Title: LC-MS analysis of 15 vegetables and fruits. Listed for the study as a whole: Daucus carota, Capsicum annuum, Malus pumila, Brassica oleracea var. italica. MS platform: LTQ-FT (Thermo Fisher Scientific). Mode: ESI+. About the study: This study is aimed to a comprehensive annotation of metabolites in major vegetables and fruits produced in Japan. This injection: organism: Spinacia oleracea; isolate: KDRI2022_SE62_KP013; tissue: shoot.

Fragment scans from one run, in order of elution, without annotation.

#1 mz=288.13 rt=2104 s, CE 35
82.90 21; 94.93 469; 111.93 1000; 137.92 486; 144.96 31; 171.03 42;
176.95 961; 270.07 587; 279.58 58

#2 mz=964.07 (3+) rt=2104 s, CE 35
781.00 160; 818.30 212; 876.65 157; 882.67 121; 897.26 154; 898.14 243;
899.10 135; 903.26 166; 908.77 263; 909.51 165; 915.00 666; 920.70 980;
937.75 126; 940.92 194; 943.96 119; 946.75 621; 947.42 205; 949.09 379;
949.75 152; 952.71 984; 1037.19 190; 1191.06 106; 1224.56 111; 1232.26 104;
1233.10 131; 1241.49 149; 1242.43 109; 1314.79 230; 1323.18 909; 1324.08 320;
1336.80 149; 1337.42 134; 1345.89 601; 1346.52 1000; 1347.14 388; 1363.05 138

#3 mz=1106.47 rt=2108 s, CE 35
441.34 108; 491.05 505; 500.33 81; 540.65 209; 572.33 82; 597.86 1000;
598.67 388; 731.43 81; 740.62 275; 755.48 187; 756.50 100; 798.15 583;
808.91 86; 844.49 127; 866.68 222; 883.63 188; 900.54 82; 958.57 99;
963.43 146; 966.68 235; 967.30 135; 980.57 434; 981.59 184; 982.62 134;
1016.52 94; 1046.19 203; 1051.32 79; 1063.80 125; 1074.26 296; 1076.48 406;
1077.85 416; 1079.23 445; 1080.00 640; 1083.36 565; 1086.88 348; 1087.69 175

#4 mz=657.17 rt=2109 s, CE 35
333.06 1000; 494.98 734

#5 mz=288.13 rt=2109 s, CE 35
82.92 21; 94.83 484; 111.87 969; 137.90 513; 144.98 30; 176.93 1000;
270.07 563; 279.57 27

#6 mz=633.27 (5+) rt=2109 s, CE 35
263.09 21; 497.24 78; 498.37 24; 621.15 22; 660.59 61; 663.04 26;
667.63 158; 706.22 40; 710.13 42; 710.95 42; 717.94 24; 721.22 33;
723.64 27; 726.21 74; 727.03 32; 730.76 208; 735.24 1000; 741.00 21;
746.69 27; 755.35 66; 763.40 191; 764.08 34; 774.01 88; 781.07 34;
804.80 44; 808.31 26; 814.43 87; 846.74 32; 856.63 82; 892.42 77;
925.03 34; 925.69 43; 931.07 66; 946.57 46; 947.31 25; 955.95 20

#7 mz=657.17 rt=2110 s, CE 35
333.07 894; 334.17 895; 441.21 81; 442.26 27; 481.28 26; 494.97 339;
496.01 1000; 602.00 21; 629.09 26; 639.27 21; 640.30 38

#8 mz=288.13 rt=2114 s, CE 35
94.84 505; 111.89 1000; 137.89 459; 144.97 25; 176.97 970; 270.05 577

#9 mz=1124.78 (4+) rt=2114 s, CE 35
817.35 289; 916.45 47; 1078.47 59; 1082.10 39; 1083.03 195; 1087.73 191;
1092.70 55; 1098.06 30; 1181.67 58; 1187.50 51; 1193.53 136; 1214.62 75;
1220.64 145; 1226.65 1000; 1227.43 37; 1291.38 66; 1292.04 159; 1302.42 51;
1311.40 31; 1315.22 37; 1322.83 37; 1335.08 214; 1336.04 30; 1339.96 75;
1354.77 35; 1367.35 62; 1372.11 332; 1377.65 181; 1400.86 34; 1406.74 78;
1445.15 62; 1450.31 201; 1451.14 153; 1452.29 52; 1483.42 63; 1484.22 59

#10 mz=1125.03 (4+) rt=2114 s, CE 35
621.30 32; 817.34 256; 818.39 50; 916.41 57; 1054.21 26; 1078.66 30;
1082.56 40; 1083.17 126; 1087.58 150; 1088.44 34; 1106.37 22; 1150.72 22;
1187.91 23; 1193.66 198; 1208.75 30; 1214.79 41; 1220.69 159; 1226.76 1000;
1292.23 181; 1329.15 30; 1335.18 194; 1372.19 96; 1372.88 41; 1377.78 124;
1395.00 22; 1399.25 32; 1400.81 23; 1407.02 108; 1450.12 51; 1450.90 46;
1451.69 21; 1483.86 30

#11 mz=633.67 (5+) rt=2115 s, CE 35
199.20 25; 263.15 28; 497.24 117; 498.34 33; 624.27 40; 660.57 65;
663.07 49; 667.36 74; 668.01 93; 710.46 64; 711.42 30; 717.43 25;
722.03 31; 726.04 87; 726.68 46; 730.55 141; 731.26 60; 735.28 1000;
755.32 32; 758.86 30; 763.20 120; 763.84 119; 774.00 51; 781.58 34;
804.99 43; 814.02 60; 814.75 51; 856.54 70; 857.35 37; 874.76 31;
875.78 64; 892.46 59; 925.34 41; 930.63 48; 946.60 29; 947.48 38

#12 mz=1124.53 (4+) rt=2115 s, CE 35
634.01 184; 817.29 134; 842.42 89; 1036.60 75; 1082.93 150; 1083.67 76;
1087.74 98; 1092.34 213; 1097.92 88; 1106.38 87; 1193.57 141; 1220.63 76;
1226.63 801; 1233.70 106; 1302.73 103; 1306.24 74; 1312.60 127; 1315.27 122;
1322.49 193; 1334.90 107; 1343.18 123; 1347.27 127; 1348.06 77; 1367.12 113;
1367.89 217; 1371.89 801; 1372.72 401; 1377.64 184; 1406.65 86; 1445.26 183;
1449.97 409; 1450.89 1000; 1483.11 231; 1484.17 258; 1898.98 78; 1967.83 116

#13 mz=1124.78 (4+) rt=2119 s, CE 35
621.41 56; 670.30 30; 799.48 31; 817.35 311; 818.42 53; 1078.61 52;
1082.12 28; 1083.10 140; 1087.54 107; 1088.17 119; 1089.01 89; 1092.05 44;
1187.78 59; 1193.30 113; 1193.95 147; 1214.85 62; 1220.69 131; 1226.63 1000;
1227.52 38; 1233.85 31; 1279.85 33; 1292.05 166; 1315.03 39; 1322.54 53;
1334.91 227; 1354.95 29; 1372.11 248; 1377.72 133; 1399.23 49; 1400.79 58;
1406.85 256; 1445.11 39; 1449.88 74; 1450.87 82; 1483.81 34; 1622.82 32

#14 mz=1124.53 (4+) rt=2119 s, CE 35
817.43 341; 1035.67 73; 1045.00 75; 1046.13 72; 1054.06 82; 1075.75 90;
1083.11 141; 1088.14 109; 1089.00 123; 1092.20 154; 1094.33 128; 1098.40 130;
1214.84 181; 1220.41 384; 1226.66 1000; 1291.96 169; 1306.42 92; 1312.59 126;
1315.11 254; 1322.54 153; 1335.05 106; 1340.79 94; 1347.24 77; 1365.58 104;
1372.08 793; 1372.86 382; 1377.61 70; 1400.60 95; 1406.94 82; 1422.51 78;
1444.93 139; 1449.95 150; 1450.89 755; 1463.75 80; 1484.29 406; 1863.66 100

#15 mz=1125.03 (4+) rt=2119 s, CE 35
621.36 21; 652.25 28; 670.34 21; 817.31 204; 818.39 55; 916.43 41;
1054.44 24; 1074.16 29; 1078.72 28; 1083.08 143; 1087.73 195; 1088.49 20;
1111.01 28; 1181.74 29; 1187.66 46; 1193.75 160; 1214.76 46; 1217.40 20;
1220.66 157; 1226.70 1000; 1227.81 32; 1285.98 33; 1291.96 121; 1292.70 22;
1335.10 253; 1372.24 25; 1377.77 91; 1378.43 23; 1399.19 35; 1401.09 33;
1406.81 114; 1449.90 33; 1450.80 22

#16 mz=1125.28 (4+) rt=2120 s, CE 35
621.38 32; 817.34 241; 818.37 61; 916.44 42; 1078.87 51; 1082.12 25;
1083.30 137; 1087.80 149; 1181.68 35; 1187.63 32; 1193.86 162; 1215.00 48;
1220.80 166; 1226.87 1000; 1228.06 20; 1286.08 25; 1292.11 141; 1292.73 48;
1335.31 219; 1378.01 146; 1400.77 29; 1406.65 36; 1407.29 63; 1450.02 20

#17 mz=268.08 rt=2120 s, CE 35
221.96 1000; 249.90 772

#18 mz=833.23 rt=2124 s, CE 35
332.06 102; 347.05 1000; 508.97 500; 670.93 366

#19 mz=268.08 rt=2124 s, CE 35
221.99 1000; 249.89 772

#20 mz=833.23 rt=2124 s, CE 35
332.11 128; 333.02 59; 347.07 1000; 348.12 448; 508.99 558; 510.00 321;
671.00 310; 672.01 176; 697.54 24; 708.33 26; 731.89 23; 774.21 28;
775.64 26; 792.71 30; 801.27 22; 812.17 23; 815.08 21; 816.48 36

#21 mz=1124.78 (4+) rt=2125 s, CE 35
621.23 36; 670.38 29; 817.35 321; 818.32 54; 916.48 33; 1029.09 29;
1030.73 28; 1078.48 66; 1083.08 129; 1087.73 302; 1150.43 57; 1187.75 29;
1193.75 254; 1208.47 25; 1214.67 69; 1220.25 33; 1220.91 207; 1226.55 1000;
1227.30 37; 1292.08 227; 1308.84 26; 1318.13 45; 1322.67 40; 1335.12 189;
1340.09 26; 1367.32 26; 1372.24 129; 1377.70 117; 1384.32 24; 1398.92 45;
1400.78 29; 1406.83 115; 1449.67 44; 1450.45 49; 1451.16 43; 1483.16 33

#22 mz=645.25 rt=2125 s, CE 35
211.02 123; 239.61 93; 267.29 95; 303.09 324; 320.43 98; 331.39 99;
345.30 224; 383.39 102; 404.52 113; 431.42 99; 439.23 177; 458.94 95;
460.41 118; 465.25 716; 469.06 272; 470.51 100; 482.69 119; 483.30 429;
509.09 110; 529.48 107; 531.08 214; 540.27 198; 555.39 128; 559.05 92;
563.78 106; 578.74 247; 580.35 408; 595.12 157; 600.58 220; 601.76 366;
604.15 110; 609.52 129; 627.16 1000; 629.67 122; 634.18 142; 636.16 223

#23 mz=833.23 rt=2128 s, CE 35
332.07 87; 347.08 1000; 509.05 595; 670.88 421

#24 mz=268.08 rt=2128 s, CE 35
222.00 1000; 249.89 792

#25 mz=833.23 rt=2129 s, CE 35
332.00 97; 333.17 52; 347.02 1000; 348.04 610; 508.97 607; 509.98 327;
670.92 397; 671.95 508; 768.94 20; 772.38 56; 797.44 29; 807.39 23;
815.21 35; 822.62 31

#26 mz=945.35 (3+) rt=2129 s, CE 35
854.49 75; 882.47 89; 883.82 85; 885.30 135; 890.91 138; 891.93 103;
896.95 68; 899.72 80; 901.97 96; 903.08 131; 905.39 75; 906.38 108;
908.80 249; 909.47 97; 911.51 66; 914.72 427; 915.49 95; 916.13 106;
918.71 94; 921.55 91; 922.43 184; 924.45 252; 925.29 167; 927.70 525;
928.47 666; 930.39 593; 931.08 95; 933.53 785; 934.21 1000; 1289.54 107;
1318.44 74; 1324.88 107; 1327.60 183; 1328.47 79; 1335.83 79; 1353.69 83

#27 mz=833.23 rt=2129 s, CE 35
318.18 50; 319.03 48; 332.20 267; 333.16 45; 334.05 67; 347.14 1000;
348.06 984; 349.16 835; 475.50 52; 506.28 56; 509.08 346; 510.12 621;
511.01 518; 554.45 46; 557.04 69; 643.46 81; 670.73 95; 672.09 332;
673.06 548; 687.30 69; 732.88 70; 740.73 197; 748.27 53; 755.35 114;
760.10 45; 762.63 53; 781.38 52; 793.06 159; 803.93 119; 807.92 55;
812.25 183; 814.43 139; 816.25 46; 817.24 126; 820.12 342; 826.47 70

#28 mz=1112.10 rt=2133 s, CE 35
419.97 69; 440.70 145; 496.08 170; 504.92 222; 541.04 62; 545.47 80;
602.95 81; 603.66 72; 611.96 1000; 612.85 120; 740.67 88; 754.53 153;
783.47 86; 812.09 452; 812.93 65; 858.85 156; 880.43 204; 881.41 74;
911.78 102; 912.72 69; 972.44 64; 1008.54 384; 1009.58 197; 1059.56 97;
1060.66 72; 1062.31 78; 1065.52 110; 1078.07 72; 1079.93 451; 1081.86 91;
1083.30 911; 1085.26 828; 1087.42 70; 1088.81 360; 1089.44 148; 1092.90 172

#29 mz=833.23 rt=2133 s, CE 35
332.13 72; 347.14 1000; 509.07 489; 670.89 341

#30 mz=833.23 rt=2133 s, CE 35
332.02 86; 333.12 46; 341.20 32; 347.07 1000; 348.07 637; 446.87 32;
463.44 38; 491.32 22; 508.99 472; 510.12 439; 573.71 21; 670.75 255;
671.96 418; 679.32 25; 686.91 39; 723.90 21; 727.83 53; 739.64 160;
766.67 32; 767.74 50; 775.59 72; 800.63 25; 806.92 34; 809.63 38;
814.58 47; 816.24 99; 820.99 21

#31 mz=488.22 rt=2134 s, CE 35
153.16 122; 175.08 221; 176.98 168; 192.94 586; 210.94 682; 216.03 274;
228.91 509; 291.20 502; 295.25 654; 308.46 201; 309.13 1000; 326.94 301;
331.06 207; 335.32 122; 341.17 556; 355.07 131; 360.07 130; 369.16 145;
372.25 184; 373.18 452; 379.35 177; 387.91 182; 390.97 354; 412.09 358;
415.24 165; 439.95 186; 443.48 149; 450.35 133; 452.49 416; 455.37 145;
459.50 350; 469.20 292; 470.31 506; 471.28 469; 478.71 581; 479.58 618

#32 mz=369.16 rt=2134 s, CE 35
164.03 68; 181.99 1000; 319.16 93; 336.80 788; 351.11 164

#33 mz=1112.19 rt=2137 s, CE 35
419.89 64; 504.96 238; 506.08 74; 554.50 185; 611.94 1000; 612.95 169;
754.65 165; 783.46 125; 784.51 141; 812.00 269; 813.85 79; 858.53 128;
859.70 77; 880.67 185; 909.56 68; 911.56 178; 912.58 73; 923.74 61;
980.42 98; 1008.52 265; 1009.52 104; 1025.23 72; 1036.88 75; 1062.28 110;
1066.10 118; 1074.65 121; 1075.41 66; 1079.83 185; 1080.61 92; 1082.10 116;
1083.43 693; 1085.46 544; 1088.24 81; 1089.07 535; 1092.39 179; 1098.67 63

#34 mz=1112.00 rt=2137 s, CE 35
419.89 54; 495.83 62; 504.89 273; 554.64 213; 587.31 53; 611.91 594;
612.57 292; 682.64 79; 729.84 50; 754.80 154; 783.57 153; 812.12 288;
823.73 58; 871.58 52; 877.59 55; 880.49 88; 882.23 51; 911.55 107;
972.45 62; 980.67 108; 991.56 49; 1008.57 339; 1009.60 165; 1029.48 58;
1030.40 91; 1065.77 111; 1067.09 52; 1075.56 138; 1076.30 60; 1079.68 374;
1081.83 103; 1083.25 1000; 1085.28 397; 1088.90 410; 1091.88 52; 1092.59 262

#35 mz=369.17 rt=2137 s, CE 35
164.01 86; 181.94 1000; 319.07 89; 336.19 54; 336.82 751; 351.00 135

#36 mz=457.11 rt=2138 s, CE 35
359.23 32; 439.13 1000

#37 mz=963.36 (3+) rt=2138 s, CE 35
878.37 44; 893.36 37; 897.95 71; 901.92 52; 902.83 63; 903.69 90;
908.61 68; 909.48 85; 910.43 41; 917.86 63; 920.03 77; 921.28 93;
923.65 108; 926.73 113; 927.54 173; 932.51 207; 933.28 260; 934.76 50;
936.97 53; 937.75 46; 938.78 143; 940.33 41; 942.65 207; 943.44 142;
945.82 188; 946.60 441; 948.24 427; 948.94 351; 951.81 1000; 952.46 459;
1316.69 43; 1346.59 46; 1352.08 58; 1354.59 137; 1355.57 67; 1380.16 46

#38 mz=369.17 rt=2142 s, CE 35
163.98 91; 181.93 1000; 319.09 68; 336.81 785; 351.14 120

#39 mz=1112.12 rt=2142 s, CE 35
496.14 102; 504.86 322; 554.41 332; 612.06 1000; 654.47 87; 754.47 203;
783.73 126; 812.09 460; 813.35 79; 880.63 250; 881.53 79; 909.38 99;
980.72 78; 981.48 83; 991.50 95; 1008.56 427; 1009.59 295; 1030.44 77;
1031.48 96; 1038.86 102; 1062.71 106; 1065.72 229; 1068.07 109; 1071.47 172;
1073.20 74; 1074.58 168; 1075.46 74; 1079.73 547; 1081.56 127; 1082.23 132;
1083.51 578; 1085.18 448; 1086.01 81; 1088.62 151; 1089.33 494; 1090.44 78

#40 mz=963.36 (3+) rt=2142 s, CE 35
877.92 24; 887.68 24; 894.16 32; 895.94 24; 897.96 39; 901.18 31;
903.02 45; 903.63 99; 908.97 68; 909.97 40; 911.99 25; 917.97 38;
919.95 34; 921.35 47; 923.86 54; 927.19 193; 932.46 117; 933.09 209;
936.99 96; 938.41 64; 939.16 34; 940.36 49; 942.22 57; 942.96 205;
946.36 459; 948.50 592; 951.26 76; 951.94 1000; 1316.58 46; 1317.46 25;
1346.48 28; 1351.84 30; 1352.64 44; 1354.72 83; 1355.47 34; 1379.76 36
